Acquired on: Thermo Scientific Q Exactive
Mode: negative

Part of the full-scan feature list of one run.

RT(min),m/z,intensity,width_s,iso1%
13.26,132.868,2.3e5,14,-
13.26,109.041,2.1e5,21,-
13.26,181.038,2.1e5,11,-
13.26,325.077,1.2e5,17,-
13.29,145.119,7.2e5,6,-
13.29,353.077,6.1e5,9,-
13.29,174.937,5.9e5,9,-
13.29,216.909,5.3e5,9,-
13.29,402.028,4.9e5,9,-
13.29,419.054,4.8e5,9,-
13.29,535.037,2.7e5,9,-
13.29,118.942,2.3e5,9,-
13.29,156.028,2.2e5,14,-
13.29,261.002,1.5e5,11,-
13.29,133.065,1.5e5,24,-
13.29,196.885,1.4e5,6,-
13.29,252.914,1.4e5,6,-
13.29,229.044,1.3e5,12,-
13.31,136.892,7.0e5,24,-
13.31,335.065,5.0e5,10,16
13.31,85.029,5.0e5,14,-
13.31,203.056,4.4e5,10,-
13.31,258.038,3.4e5,10,-
13.31,402.082,3.1e5,7,-
13.31,111.009,2.9e5,12,-
13.31,566.122,2.2e5,9,-
13.31,289.068,2.2e5,11,-
13.31,383.114,1.4e5,14,-
13.31,111.947,1.2e5,92,-
13.34,189.051,3.7e5,14,-
13.34,99.926,2.6e5,32,-
13.34,175.025,2.4e5,9,-
13.34,131.046,2.0e5,17,-
13.34,410.563,2.0e5,9,-
13.34,432.558,2.0e5,9,34
13.34,88.004,2.0e5,88,-
13.34,320.055,1.9e5,15,-
13.34,247.093,1.9e5,10,-
13.34,246.042,1.5e5,9,-
13.34,209.030,1.2e5,46,-
